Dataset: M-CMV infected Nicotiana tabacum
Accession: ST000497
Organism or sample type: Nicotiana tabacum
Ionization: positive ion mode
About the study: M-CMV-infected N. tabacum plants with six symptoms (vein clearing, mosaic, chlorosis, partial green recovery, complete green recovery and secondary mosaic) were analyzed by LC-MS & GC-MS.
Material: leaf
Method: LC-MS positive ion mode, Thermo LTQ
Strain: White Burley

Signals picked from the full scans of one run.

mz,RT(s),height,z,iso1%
433.5,257,3.0e4,-,-
273.2,257,1.7e4,-,-
434.5,257,1.7e4,-,-
640.4,257,1.6e4,-,-
645.5,257,1.5e4,-,-
478.5,257,1.4e4,-,-
976.4,257,1.4e4,-,-
824.0,257,2.0e4,1,59
807.6,257,2.0e4,-,-
808.5,257,1.7e4,1,34
806.8,257,1.4e4,-,-
878.2,258,2.2e4,-,-
785.6,258,1.9e4,1,49
226.2,259,3.3e4,-,-
520.2,259,2.9e4,1,45
283.2,259,1.9e4,-,-
388.3,259,1.8e4,-,-
265.3,259,1.8e4,-,-
149.0,259,1.6e4,-,-
282.3,259,1.5e4,-,-
405.3,260,4.5e4,-,-
295.9,260,4.5e4,-,-
493.4,260,3.6e4,-,-
390.3,260,3.2e4,-,-
406.3,260,2.9e4,-,-
519.5,260,2.2e4,-,-
317.5,260,2.2e4,-,-
789.7,260,2.1e4,-,-
744.3,260,1.5e4,-,-
389.2,260,1.3e4,-,-
493.3,260,4.5e4,-,-
300.2,260,3.4e4,-,-
494.4,260,2.6e4,1,44
243.3,260,1.9e4,-,-
404.2,260,1.6e4,-,-
515.3,260,1.4e4,-,-
286.4,261,2.7e4,-,-
381.3,261,2.4e4,-,-
375.3,261,1.9e4,-,-
315.3,261,1.7e4,-,-
763.5,261,1.5e4,-,-
190.0,261,5.6e4,-,-
361.4,261,2.2e4,-,-
587.8,261,1.5e4,-,-
826.6,261,1.5e4,1,84
344.3,261,5.4e4,1,34
360.2,261,5.1e4,-,-
330.3,261,3.4e4,-,-
358.3,261,3.2e4,-,-
331.3,261,2.5e4,-,-
309.3,261,2.3e4,-,-
351.5,261,2.3e4,-,-
178.1,261,2.1e4,-,-
415.4,261,1.8e4,-,-
129.1,261,1.8e4,-,-
285.3,261,1.4e4,-,-
418.3,261,1.4e4,-,-
377.3,262,3.7e4,-,-
295.2,262,3.0e4,-,-
162.3,262,2.4e4,-,-
365.4,262,2.2e4,-,-
239.2,262,2.1e4,-,-
251.2,262,1.5e4,-,-
244.2,262,1.5e4,-,-
836.6,262,1.5e4,-,-
989.0,262,1.4e4,-,-
355.1,262,1.3e4,-,-
805.5,262,2.5e4,1,47
751.9,262,1.8e4,-,-
371.5,262,1.6e4,-,-
334.4,263,6.7e4,1,28
211.2,263,3.7e4,-,-
189.2,263,3.6e4,-,-
232.0,263,2.7e4,-,-
384.3,263,1.8e4,-,-
422.4,263,1.8e4,-,-
606.0,263,1.6e4,1,48
442.4,263,1.4e4,-,-
245.3,263,1.4e4,-,-
216.2,263,3.7e4,-,-
225.2,263,2.9e4,-,-
523.5,263,2.4e4,-,-
132.0,263,1.7e4,-,-
277.3,263,1.4e4,-,-
92.2,264,3.2e4,-,-
219.2,264,2.4e4,-,-
582.3,264,1.5e4,-,-
389.3,264,1.4e4,-,-
492.4,264,1.5e4,-,-
378.5,264,1.4e4,-,-
382.4,264,1.4e4,-,-
483.2,265,2.2e4,1,36
296.3,265,1.7e4,-,-
293.3,265,1.5e4,-,-
824.5,266,2.8e4,-,-
823.4,266,1.6e4,-,-
538.2,266,1.5e4,-,-
823.8,266,2.5e4,-,-
499.9,266,1.6e4,-,-
482.6,266,1.4e4,-,-
